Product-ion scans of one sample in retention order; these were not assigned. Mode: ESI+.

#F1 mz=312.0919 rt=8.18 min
{155.036, 7}  {165.976, 11}  {166.988, 47}  {167.013, 11}  {167.993, 95}  {169.995, 3}  {171.123, 9}  {177.123, 10}  {193.171, 7}  {197.920, 3}  {198.963, 12}  {199.968, 46}  {229.990, 6}  {310.310, 100}  {310.349, 10}  {312.088, 33}

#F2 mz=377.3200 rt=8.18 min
{107.082, 17}  {126.131, 11}  {149.132, 32}  {157.100, 100}  {158.115, 10}  {159.116, 55}  {163.150, 18}  {171.077, 15}  {171.119, 22}  {173.130, 10}  {177.168, 14}  {183.115, 28}  {185.136, 12}  {197.132, 21}  {209.130, 12}  {236.152, 14}  {237.162, 21}  {254.203, 12}  {265.185, 12}  {302.152, 11}  {375.346, 9}  {377.316, 71}

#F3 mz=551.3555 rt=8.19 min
{121.064, 6}  {139.076, 55}  {167.069, 49}  {167.994, 15}  {168.071, 7}  {183.067, 10}  {185.081, 55}  {186.087, 7}  {227.095, 5}  {267.095, 5}  {293.172, 5}  {319.189, 5}  {379.205, 29}  {380.207, 7}  {437.219, 10}  {439.226, 25}  {440.222, 6}  {491.330, 32}  {492.340, 13}  {493.336, 6}  {549.340, 15}  {551.350, 100}

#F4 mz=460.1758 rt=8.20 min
{111.113, 10}  {121.017, 11}  {156.092, 10}  {161.095, 15}  {170.075, 16}  {181.028, 11}  {181.063, 13}  {189.129, 29}  {189.213, 13}  {190.130, 12}  {198.100, 14}  {207.086, 16}  {219.010, 11}  {225.132, 15}  {237.126, 100}  {238.128, 25}  {239.052, 11}  {247.128, 11}  {301.062, 11}  {371.263, 11}  {404.111, 36}  {460.176, 53}

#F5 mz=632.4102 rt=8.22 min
{121.104, 6}  {193.079, 6}  {229.110, 5}  {234.120, 9}  {262.143, 10}  {266.135, 13}  {290.133, 7}  {293.169, 14}  {308.146, 15}  {358.195, 5}  {404.190, 7}  {404.225, 6}  {460.256, 6}  {496.021, 7}  {516.319, 8}  {520.287, 10}  {570.373, 6}  {572.391, 30}  {573.386, 10}  {574.395, 10}  {575.348, 8}  {632.406, 100}

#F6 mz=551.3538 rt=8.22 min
{109.062, 11}  {119.047, 10}  {126.082, 11}  {137.054, 14}  {139.073, 9}  {149.060, 9}  {167.068, 16}  {183.065, 14}  {185.072, 18}  {221.046, 9}  {272.118, 9}  {321.216, 10}  {377.195, 10}  {378.177, 9}  {379.199, 12}  {437.211, 20}  {439.233, 11}  {489.311, 24}  {490.317, 30}  {492.327, 15}  {549.337, 25}  {551.347, 100}

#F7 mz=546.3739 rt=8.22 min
{163.088, 8}  {165.056, 19}  {183.063, 33}  {185.074, 5}  {218.118, 6}  {258.098, 6}  {327.312, 5}  {360.181, 9}  {365.186, 6}  {371.259, 5}  {432.238, 8}  {433.233, 6}  {434.249, 18}  {435.249, 13}  {436.234, 5}  {437.222, 5}  {495.844, 6}  {543.426, 21}  {544.241, 5}  {544.359, 24}  {544.433, 14}  {546.374, 100}

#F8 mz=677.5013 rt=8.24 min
{99.077, 21}  {101.093, 16}  {108.084, 18}  {117.090, 23}  {175.134, 100}  {193.144, 14}  {195.152, 16}  {232.128, 15}  {233.173, 14}  {234.182, 17}  {264.205, 13}  {291.210, 15}  {292.155, 12}  {309.221, 25}  {437.241, 15}  {549.407, 15}  {576.518, 13}  {577.500, 13}  {617.398, 23}  {674.448, 19}  {675.406, 13}  {675.464, 18}

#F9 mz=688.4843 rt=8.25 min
{97.067, 17}  {115.081, 18}  {117.093, 34}  {157.119, 23}  {175.139, 28}  {206.189, 33}  {281.143, 17}  {291.206, 18}  {313.193, 25}  {331.213, 27}  {389.253, 48}  {390.260, 36}  {445.266, 20}  {447.297, 100}  {448.300, 45}  {487.322, 30}  {505.332, 61}  {506.333, 23}  {563.392, 19}  {564.364, 22}  {621.420, 18}  {679.469, 37}

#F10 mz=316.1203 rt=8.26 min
{107.048, 9}  {119.088, 8}  {123.077, 6}  {135.077, 6}  {141.043, 5}  {143.016, 5}  {154.020, 13}  {155.054, 5}  {156.012, 11}  {196.075, 6}  {197.080, 16}  {205.058, 5}  {244.054, 7}  {260.058, 100}  {261.061, 23}  {262.054, 28}  {263.080, 5}  {300.094, 8}  {302.077, 6}  {314.176, 6}  {314.356, 7}  {316.117, 52}

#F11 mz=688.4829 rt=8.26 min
{117.089, 57}  {157.100, 24}  {157.121, 30}  {175.132, 52}  {186.123, 27}  {233.174, 66}  {273.184, 22}  {291.212, 23}  {313.196, 39}  {371.236, 28}  {389.255, 86}  {447.289, 65}  {505.339, 100}  {506.344, 48}  {528.517, 27}  {561.360, 23}  {563.377, 57}  {564.384, 17}  {603.408, 19}  {621.419, 55}  {679.468, 21}  {680.452, 38}

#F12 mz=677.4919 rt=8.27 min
{99.083, 19}  {108.083, 34}  {117.091, 100}  {137.103, 15}  {146.110, 15}  {157.119, 15}  {175.130, 53}  {231.164, 14}  {233.171, 52}  {261.231, 15}  {291.210, 13}  {292.166, 14}  {293.150, 13}  {310.236, 14}  {349.269, 19}  {376.174, 14}  {425.302, 17}  {548.395, 14}  {550.394, 17}  {674.460, 68}  {675.411, 21}  {675.457, 78}

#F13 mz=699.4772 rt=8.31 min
{110.095, 3}  {134.055, 5}  {140.066, 3}  {153.056, 4}  {157.102, 3}  {173.020, 3}  {177.101, 3}  {184.075, 46}  {224.076, 3}  {338.344, 5}  {339.075, 3}  {360.326, 46}  {360.380, 3}  {361.325, 16}  {429.266, 3}  {492.962, 3}  {505.309, 3}  {505.349, 3}  {561.487, 4}  {599.523, 5}  {600.511, 4}  {699.479, 100}

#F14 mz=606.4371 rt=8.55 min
{133.100, 12}  {159.118, 12}  {189.127, 12}  {193.123, 10}  {217.120, 31}  {227.184, 11}  {235.132, 37}  {237.153, 13}  {258.149, 19}  {276.158, 56}  {277.165, 15}  {281.153, 14}  {289.215, 11}  {295.205, 100}  {322.163, 45}  {336.181, 20}  {356.114, 17}  {364.173, 26}  {434.279, 18}  {459.363, 13}  {559.468, 18}  {606.437, 48}

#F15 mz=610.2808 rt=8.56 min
{105.070, 2}  {189.126, 9}  {191.142, 3}  {217.159, 18}  {218.167, 3}  {258.151, 3}  {276.158, 4}  {277.164, 3}  {279.170, 2}  {281.155, 7}  {289.081, 2}  {295.206, 100}  {296.209, 27}  {297.215, 2}  {300.055, 2}  {356.114, 5}  {357.122, 3}  {387.232, 2}  {443.288, 4}  {495.322, 2}  {554.224, 2}  {610.282, 15}

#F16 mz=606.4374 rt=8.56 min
{177.087, 14}  {189.126, 17}  {190.122, 16}  {207.138, 10}  {217.122, 38}  {217.161, 17}  {235.132, 31}  {258.149, 44}  {276.159, 96}  {277.158, 13}  {281.155, 10}  {294.171, 16}  {295.206, 100}  {322.167, 42}  {336.180, 47}  {337.188, 11}  {356.116, 13}  {364.169, 17}  {434.289, 49}  {435.290, 15}  {494.316, 17}  {606.437, 32}

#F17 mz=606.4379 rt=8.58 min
{149.096, 13}  {177.085, 18}  {187.149, 15}  {189.130, 24}  {190.124, 19}  {207.134, 12}  {217.121, 38}  {217.156, 14}  {235.131, 25}  {258.150, 53}  {259.148, 16}  {276.160, 100}  {295.202, 12}  {322.166, 69}  {323.168, 12}  {336.183, 57}  {364.179, 16}  {382.185, 19}  {434.292, 50}  {435.295, 23}  {513.441, 12}  {606.443, 37}

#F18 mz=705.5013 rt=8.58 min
{175.132, 5}  {184.074, 64}  {185.079, 4}  {193.109, 3}  {218.105, 3}  {251.048, 3}  {270.279, 21}  {271.277, 3}  {327.078, 5}  {352.355, 100}  {353.362, 24}  {354.143, 3}  {354.359, 10}  {364.364, 3}  {443.291, 3}  {453.217, 11}  {454.227, 4}  {563.490, 4}  {564.528, 3}  {579.359, 17}  {580.357, 4}  {705.496, 16}

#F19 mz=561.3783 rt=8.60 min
{105.069, 30}  {155.082, 15}  {173.080, 21}  {224.129, 17}  {224.185, 21}  {237.030, 19}  {237.110, 48}  {250.183, 20}  {251.048, 39}  {296.244, 16}  {337.191, 26}  {356.104, 17}  {360.215, 14}  {377.186, 23}  {396.296, 19}  {403.341, 18}  {409.994, 15}  {449.243, 16}  {465.277, 14}  {559.380, 20}  {559.440, 15}  {561.381, 100}

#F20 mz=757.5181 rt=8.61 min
{119.086, 2}  {175.133, 2}  {184.074, 100}  {185.071, 3}  {239.235, 7}  {291.222, 3}  {329.198, 2}  {337.264, 2}  {350.270, 6}  {480.267, 2}  {496.362, 2}  {505.333, 3}  {563.383, 4}  {573.475, 2}  {575.504, 97}  {576.511, 27}  {577.530, 2}  {601.340, 2}  {613.545, 3}  {617.596, 3}  {755.537, 3}  {757.517, 49}

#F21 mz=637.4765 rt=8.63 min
{114.131, 19}  {205.139, 24}  {223.149, 67}  {224.149, 30}  {234.115, 21}  {251.140, 32}  {269.152, 76}  {307.203, 20}  {311.161, 63}  {353.213, 36}  {363.268, 23}  {364.275, 27}  {381.279, 74}  {382.277, 28}  {423.289, 100}  {441.295, 44}  {465.345, 20}  {525.353, 40}  {553.424, 54}  {577.455, 46}  {578.481, 25}  {637.472, 40}

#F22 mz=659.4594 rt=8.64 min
{195.102, 9}  {199.963, 7}  {223.138, 8}  {239.089, 15}  {269.144, 11}  {271.118, 6}  {334.128, 8}  {353.208, 14}  {381.273, 16}  {417.271, 6}  {443.324, 6}  {444.321, 5}  {465.328, 9}  {487.308, 10}  {493.386, 6}  {547.344, 14}  {548.335, 5}  {577.448, 11}  {599.444, 16}  {601.436, 8}  {656.707, 8}  {659.463, 100}

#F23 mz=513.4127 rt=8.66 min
{181.157, 4}  {194.156, 3}  {209.087, 5}  {237.127, 20}  {238.141, 3}  {263.068, 7}  {265.197, 5}  {271.210, 4}  {274.035, 5}  {278.165, 7}  {291.184, 5}  {293.189, 14}  {309.180, 5}  {349.259, 8}  {356.118, 5}  {404.112, 7}  {407.279, 4}  {412.190, 4}  {430.893, 3}  {511.157, 4}  {511.365, 4}  {513.414, 100}

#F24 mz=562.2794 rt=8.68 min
{161.100, 4}  {161.132, 5}  {162.042, 4}  {183.187, 4}  {189.129, 7}  {191.145, 8}  {227.107, 5}  {233.157, 19}  {247.206, 100}  {248.211, 23}  {249.225, 4}  {251.046, 20}  {252.055, 3}  {316.082, 4}  {340.215, 3}  {356.114, 16}  {359.118, 5}  {395.296, 16}  {460.295, 4}  {507.224, 4}  {508.208, 5}  {562.284, 21}

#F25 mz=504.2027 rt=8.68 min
{125.047, 16}  {163.148, 12}  {175.113, 41}  {191.145, 67}  {200.105, 10}  {226.180, 13}  {238.059, 11}  {238.136, 12}  {251.045, 100}  {252.049, 13}  {269.040, 9}  {298.030, 11}  {314.064, 25}  {330.104, 29}  {331.098, 14}  {358.120, 9}  {377.213, 10}  {445.339, 11}  {459.285, 10}  {487.218, 11}  {502.373, 19}  {504.200, 39}

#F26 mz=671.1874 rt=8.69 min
{119.087, 2}  {149.045, 2}  {175.112, 13}  {191.143, 19}  {192.144, 2}  {253.163, 2}  {281.158, 2}  {300.055, 2}  {314.067, 7}  {315.068, 2}  {330.100, 12}  {354.090, 2}  {355.187, 2}  {356.110, 9}  {357.119, 2}  {360.026, 3}  {361.021, 3}  {448.140, 6}  {504.200, 100}  {505.205, 37}  {506.204, 10}  {507.201, 3}

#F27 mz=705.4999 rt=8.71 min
{149.047, 19}  {184.073, 100}  {185.077, 10}  {233.240, 10}  {267.006, 13}  {299.066, 27}  {327.081, 49}  {341.015, 14}  {342.018, 10}  {355.073, 32}  {356.073, 13}  {359.023, 10}  {372.101, 18}  {429.086, 9}  {453.217, 43}  {454.228, 15}  {455.224, 9}  {563.501, 15}  {579.359, 45}  {580.350, 26}  {703.750, 10}  {705.500, 62}

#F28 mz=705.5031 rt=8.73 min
{105.075, 9}  {184.072, 63}  {191.134, 11}  {223.062, 9}  {224.067, 10}  {226.036, 9}  {242.094, 9}  {268.995, 11}  {282.053, 8}  {303.017, 11}  {327.077, 36}  {341.963, 9}  {343.011, 14}  {355.073, 19}  {356.076, 26}  {359.048, 8}  {453.215, 42}  {562.464, 8}  {564.511, 12}  {579.362, 89}  {580.362, 56}  {705.499, 100}

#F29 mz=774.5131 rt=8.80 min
{175.131, 7}  {184.073, 88}  {185.071, 7}  {288.159, 11}  {316.155, 7}  {334.162, 27}  {371.234, 7}  {448.301, 6}  {486.291, 5}  {505.333, 7}  {563.377, 13}  {575.515, 7}  {602.361, 8}  {621.415, 5}  {622.428, 6}  {654.475, 5}  {662.374, 5}  {714.496, 32}  {715.491, 11}  {737.503, 6}  {772.500, 7}  {774.515, 100}

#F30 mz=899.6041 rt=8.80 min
{104.109, 7}  {137.133, 7}  {141.088, 7}  {184.086, 6}  {205.127, 9}  {219.132, 5}  {219.177, 100}  {220.157, 12}  {220.181, 26}  {233.185, 6}  {259.172, 10}  {305.979, 10}  {366.370, 11}  {495.048, 6}  {496.347, 5}  {567.303, 5}  {599.504, 8}  {601.286, 5}  {613.567, 5}  {787.084, 6}  {792.593, 6}  {899.597, 100}

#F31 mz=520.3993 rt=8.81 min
{119.084, 8}  {133.105, 5}  {149.098, 9}  {181.123, 8}  {190.124, 8}  {191.108, 21}  {192.121, 8}  {209.119, 15}  {232.132, 24}  {237.117, 8}  {250.145, 100}  {251.043, 8}  {251.148, 15}  {252.158, 7}  {278.141, 10}  {296.150, 29}  {297.159, 12}  {366.370, 11}  {378.189, 6}  {408.275, 11}  {409.291, 6}  {520.402, 29}

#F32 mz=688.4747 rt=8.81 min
{191.149, 3}  {244.137, 8}  {251.092, 14}  {262.155, 6}  {290.140, 6}  {305.176, 8}  {308.150, 17}  {364.355, 4}  {389.271, 4}  {516.332, 14}  {516.378, 5}  {517.324, 4}  {530.533, 7}  {548.541, 4}  {576.355, 9}  {577.370, 3}  {628.448, 29}  {629.461, 13}  {630.451, 3}  {632.455, 4}  {686.467, 10}  {688.471, 100}

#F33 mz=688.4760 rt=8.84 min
{151.152, 3}  {234.149, 3}  {244.137, 8}  {245.145, 3}  {262.139, 7}  {308.151, 5}  {323.192, 3}  {336.220, 4}  {371.263, 3}  {465.203, 3}  {516.337, 13}  {530.555, 3}  {572.398, 4}  {576.354, 8}  {577.341, 3}  {626.454, 3}  {627.459, 3}  {628.452, 18}  {629.466, 14}  {630.464, 6}  {686.449, 14}  {688.474, 100}

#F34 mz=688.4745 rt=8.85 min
{218.146, 4}  {234.145, 10}  {251.098, 6}  {280.158, 4}  {286.142, 4}  {290.142, 8}  {308.151, 21}  {309.146, 4}  {356.066, 4}  {516.223, 4}  {516.344, 5}  {517.337, 4}  {520.316, 4}  {574.352, 5}  {576.357, 7}  {577.370, 4}  {626.448, 5}  {628.456, 16}  {629.454, 9}  {685.458, 4}  {686.463, 19}  {688.478, 100}

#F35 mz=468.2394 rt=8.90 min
{145.089, 3}  {147.080, 4}  {161.100, 5}  {167.994, 3}  {175.112, 5}  {177.168, 4}  {189.080, 4}  {189.127, 100}  {190.133, 22}  {193.199, 3}  {210.189, 4}  {228.197, 3}  {231.174, 3}  {245.198, 4}  {300.054, 6}  {301.245, 6}  {357.106, 4}  {412.175, 45}  {413.180, 15}  {414.183, 5}  {422.792, 4}  {468.239, 6}

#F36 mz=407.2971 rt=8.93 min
{129.069, 20}  {133.072, 23}  {137.138, 15}  {167.050, 10}  {177.168, 12}  {182.073, 21}  {187.111, 14}  {188.113, 12}  {203.143, 19}  {209.131, 10}  {210.180, 17}  {213.979, 19}  {221.099, 100}  {222.101, 13}  {229.165, 11}  {239.183, 10}  {263.239, 19}  {268.164, 14}  {285.298, 16}  {295.205, 11}  {334.217, 11}  {394.268, 10}

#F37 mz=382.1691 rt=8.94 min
{98.982, 2}  {135.119, 2}  {146.106, 2}  {165.827, 1}  {165.979, 18}  {166.945, 2}  {166.984, 25}  {173.131, 2}  {199.965, 100}  {200.012, 2}  {200.155, 2}  {200.969, 13}  {201.966, 10}  {202.965, 2}  {209.954, 2}  {213.978, 2}  {284.292, 4}  {306.008, 2}  {321.315, 2}  {340.360, 17}  {341.357, 3}  {342.371, 1}

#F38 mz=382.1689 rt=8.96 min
{130.112, 2}  {146.105, 2}  {147.156, 2}  {159.116, 2}  {165.979, 13}  {166.004, 2}  {166.986, 15}  {167.979, 5}  {168.982, 3}  {179.985, 3}  {199.860, 2}  {199.965, 100}  {200.969, 9}  {201.964, 3}  {253.190, 2}  {268.015, 3}  {296.236, 2}  {298.296, 2}  {298.316, 2}  {319.188, 2}  {339.200, 2}  {343.216, 2}

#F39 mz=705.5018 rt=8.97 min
{171.145, 11}  {184.071, 69}  {246.144, 12}  {251.045, 17}  {269.059, 13}  {305.160, 10}  {308.234, 10}  {327.080, 31}  {333.152, 10}  {351.152, 9}  {397.225, 11}  {426.188, 9}  {453.215, 100}  {454.227, 33}  {463.276, 12}  {468.345, 11}  {563.497, 19}  {579.359, 47}  {580.378, 17}  {581.360, 10}  {595.360, 9}  {705.497, 35}

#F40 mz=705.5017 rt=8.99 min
{125.121, 15}  {184.074, 60}  {216.148, 13}  {244.136, 20}  {281.152, 15}  {290.146, 14}  {291.147, 24}  {297.127, 14}  {327.080, 61}  {328.077, 17}  {333.140, 13}  {373.099, 15}  {417.280, 13}  {445.266, 25}  {453.216, 100}  {454.223, 30}  {579.361, 72}  {580.352, 14}  {646.463, 29}  {647.481, 17}  {702.505, 20}  {705.503, 86}

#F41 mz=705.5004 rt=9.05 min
{116.075, 16}  {147.126, 15}  {169.054, 18}  {184.076, 85}  {226.037, 15}  {242.059, 14}  {243.107, 14}  {251.043, 14}  {283.825, 16}  {327.078, 100}  {328.078, 22}  {334.147, 15}  {453.219, 64}  {454.228, 24}  {561.490, 14}  {579.361, 56}  {580.361, 36}  {581.355, 34}  {654.119, 14}  {702.503, 49}  {703.518, 18}  {705.503, 80}

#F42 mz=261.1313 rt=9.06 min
{143.083, 9}  {172.034, 11}  {173.103, 5}  {184.118, 6}  {203.048, 9}  {261.132, 100}

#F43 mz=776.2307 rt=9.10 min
{149.045, 23}  {184.074, 76}  {207.027, 16}  {223.064, 38}  {267.007, 20}  {281.052, 37}  {282.049, 15}  {285.009, 16}  {299.063, 38}  {300.062, 22}  {341.016, 20}  {342.012, 20}  {355.069, 100}  {356.071, 40}  {357.070, 14}  {359.029, 37}  {359.068, 15}  {371.098, 45}  {429.085, 19}  {575.525, 14}  {576.518, 15}  {719.504, 38}

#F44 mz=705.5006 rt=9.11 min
{173.079, 14}  {177.089, 16}  {180.036, 14}  {184.074, 66}  {216.139, 16}  {222.106, 18}  {227.055, 15}  {237.110, 16}  {265.178, 20}  {277.269, 15}  {327.078, 45}  {337.232, 19}  {346.188, 15}  {375.194, 16}  {438.301, 14}  {453.219, 65}  {563.429, 15}  {579.357, 100}  {580.365, 48}  {581.385, 23}  {594.403, 23}  {705.497, 98}

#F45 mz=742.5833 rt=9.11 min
{133.101, 21}  {149.045, 19}  {151.146, 22}  {165.161, 19}  {184.078, 46}  {225.045, 37}  {239.093, 19}  {247.246, 20}  {262.250, 19}  {276.269, 62}  {286.271, 19}  {299.059, 100}  {301.055, 18}  {308.293, 19}  {342.022, 19}  {355.069, 22}  {415.039, 18}  {544.502, 19}  {562.513, 30}  {601.521, 52}  {602.533, 35}  {603.531, 77}

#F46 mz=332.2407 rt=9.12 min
{111.082, 7}  {111.104, 13}  {121.010, 5}  {149.034, 7}  {153.069, 7}  {176.060, 7}  {247.106, 8}  {315.204, 3}  {330.233, 6}  {332.242, 100}

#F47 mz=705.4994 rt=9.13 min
{149.072, 27}  {173.137, 29}  {177.071, 18}  {184.073, 51}  {211.069, 21}  {225.218, 19}  {245.098, 18}  {262.144, 24}  {324.133, 32}  {327.081, 49}  {382.215, 22}  {453.216, 60}  {454.231, 32}  {454.266, 24}  {482.292, 21}  {550.411, 22}  {563.511, 39}  {579.361, 56}  {580.363, 53}  {581.365, 27}  {594.400, 25}  {705.506, 100}

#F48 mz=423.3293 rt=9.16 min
{167.049, 14}  {169.050, 5}  {176.103, 5}  {181.070, 23}  {182.084, 5}  {183.079, 5}  {189.132, 5}  {223.112, 30}  {224.119, 11}  {227.122, 6}  {237.136, 16}  {257.226, 6}  {275.157, 6}  {293.190, 24}  {294.195, 11}  {311.201, 9}  {316.087, 5}  {331.956, 5}  {335.245, 21}  {336.250, 6}  {347.256, 5}  {423.329, 100}

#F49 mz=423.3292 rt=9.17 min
{121.100, 15}  {123.025, 18}  {141.164, 17}  {163.054, 15}  {167.050, 16}  {175.073, 17}  {175.151, 16}  {178.129, 14}  {181.067, 32}  {203.109, 19}  {203.143, 28}  {223.116, 36}  {237.133, 39}  {238.135, 27}  {313.200, 16}  {333.132, 34}  {335.240, 68}  {336.242, 26}  {377.116, 15}  {421.249, 22}  {421.347, 15}  {423.327, 100}

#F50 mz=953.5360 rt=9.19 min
{107.048, 9}  {149.061, 12}  {163.110, 13}  {184.073, 10}  {205.124, 16}  {415.177, 21}  {471.243, 11}  {473.251, 6}  {528.306, 6}  {563.233, 100}  {564.233, 54}  {565.244, 11}  {619.295, 77}  {620.301, 26}  {675.357, 29}  {676.362, 14}  {711.276, 12}  {731.418, 50}  {732.356, 8}  {732.424, 17}  {733.413, 7}  {823.408, 10}

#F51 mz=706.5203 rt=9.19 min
{146.116, 19}  {157.085, 15}  {181.130, 17}  {184.073, 82}  {262.148, 16}  {266.970, 20}  {324.151, 15}  {326.161, 25}  {327.084, 32}  {370.153, 17}  {436.280, 35}  {438.292, 16}  {453.212, 42}  {482.272, 34}  {483.276, 15}  {548.394, 17}  {551.416, 15}  {579.369, 31}  {580.354, 21}  {594.401, 100}  {595.397, 25}  {706.522, 100}

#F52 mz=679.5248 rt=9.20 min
{194.113, 11}  {233.129, 15}  {251.137, 14}  {260.127, 11}  {279.129, 12}  {335.197, 67}  {337.242, 12}  {353.215, 29}  {384.218, 12}  {391.259, 100}  {392.270, 20}  {409.269, 24}  {439.356, 11}  {465.329, 55}  {466.332, 41}  {483.339, 27}  {521.387, 51}  {567.319, 15}  {568.403, 14}  {595.476, 17}  {677.431, 21}  {679.522, 43}

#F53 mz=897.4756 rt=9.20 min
{217.106, 21}  {305.981, 12}  {389.242, 12}  {415.175, 12}  {415.206, 17}  {416.167, 13}  {421.205, 11}  {436.209, 11}  {471.235, 15}  {563.229, 100}  {564.239, 51}  {591.551, 17}  {603.555, 11}  {617.268, 15}  {619.289, 79}  {620.291, 28}  {675.356, 30}  {676.337, 14}  {711.306, 16}  {815.048, 18}  {840.397, 11}  {893.467, 13}

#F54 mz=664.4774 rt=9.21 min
{133.103, 17}  {135.118, 31}  {173.132, 23}  {173.153, 24}  {193.123, 53}  {207.132, 19}  {217.151, 24}  {233.154, 20}  {238.123, 28}  {257.222, 100}  {285.213, 17}  {297.281, 18}  {301.153, 23}  {303.235, 42}  {304.235, 35}  {390.262, 17}  {493.331, 23}  {550.386, 19}  {552.360, 72}  {563.505, 25}  {622.033, 33}  {664.487, 64}

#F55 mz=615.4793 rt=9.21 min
{151.073, 4}  {167.069, 3}  {169.052, 5}  {177.087, 100}  {178.091, 15}  {179.107, 3}  {193.119, 48}  {194.119, 5}  {195.063, 7}  {223.059, 7}  {224.066, 3}  {239.055, 5}  {241.068, 12}  {249.143, 3}  {265.174, 4}  {309.203, 13}  {310.204, 6}  {337.232, 22}  {338.232, 5}  {469.345, 9}  {470.349, 11}  {497.378, 5}

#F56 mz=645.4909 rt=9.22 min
{177.090, 100}  {178.065, 5}  {178.091, 9}  {190.124, 13}  {193.119, 29}  {194.122, 5}  {217.125, 5}  {246.119, 5}  {257.224, 6}  {258.148, 7}  {265.175, 20}  {266.179, 5}  {286.143, 30}  {304.155, 6}  {309.198, 14}  {310.209, 5}  {332.215, 8}  {337.236, 17}  {338.235, 7}  {378.226, 22}  {406.222, 14}  {463.290, 5}

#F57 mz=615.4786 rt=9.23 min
{151.075, 9}  {155.076, 6}  {169.051, 23}  {170.053, 6}  {177.056, 7}  {177.089, 100}  {178.091, 7}  {179.073, 13}  {193.120, 48}  {194.121, 19}  {195.064, 35}  {197.081, 17}  {209.154, 8}  {213.075, 9}  {221.048, 9}  {223.059, 29}  {241.069, 26}  {309.201, 18}  {337.232, 21}  {353.261, 9}  {469.351, 9}  {470.342, 6}

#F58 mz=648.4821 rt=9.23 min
{107.088, 15}  {177.087, 50}  {190.125, 39}  {193.117, 19}  {217.121, 13}  {226.120, 18}  {245.120, 18}  {258.150, 17}  {286.143, 87}  {287.145, 12}  {304.151, 37}  {306.155, 12}  {332.226, 42}  {350.163, 20}  {378.227, 100}  {379.231, 18}  {406.219, 30}  {407.230, 13}  {424.237, 15}  {434.290, 12}  {462.288, 11}  {490.348, 12}

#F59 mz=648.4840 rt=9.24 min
{177.084, 12}  {190.124, 47}  {193.118, 17}  {217.127, 13}  {245.115, 26}  {257.229, 18}  {258.146, 14}  {268.135, 23}  {286.146, 100}  {287.144, 11}  {303.228, 15}  {304.154, 36}  {305.158, 17}  {322.163, 19}  {332.217, 17}  {350.163, 15}  {378.227, 76}  {379.231, 15}  {406.219, 40}  {434.299, 14}  {490.347, 16}  {537.345, 12}

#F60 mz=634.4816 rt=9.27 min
{121.114, 14}  {123.122, 13}  {138.131, 20}  {147.121, 19}  {157.135, 16}  {193.133, 22}  {225.164, 15}  {231.214, 14}  {241.143, 19}  {242.069, 13}  {251.176, 13}  {253.067, 16}  {261.177, 13}  {303.230, 70}  {304.233, 14}  {409.183, 57}  {410.179, 17}  {469.375, 13}  {521.309, 100}  {522.327, 27}  {523.341, 17}  {578.397, 14}

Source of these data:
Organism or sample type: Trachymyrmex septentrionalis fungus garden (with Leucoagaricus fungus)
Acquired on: maXis
Study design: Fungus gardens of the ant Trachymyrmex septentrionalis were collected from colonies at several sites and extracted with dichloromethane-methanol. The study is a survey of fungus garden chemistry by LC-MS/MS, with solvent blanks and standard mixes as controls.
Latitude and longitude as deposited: 33.08 N, 81.77 W
Setting: Georgia (colony collection site)
Health: healthy
Material: fungus garden
Method: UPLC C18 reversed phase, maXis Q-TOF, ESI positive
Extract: dichloromethane-methanol 2:1
Title: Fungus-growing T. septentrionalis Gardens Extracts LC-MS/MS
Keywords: Trachymyrmex septentrionalis
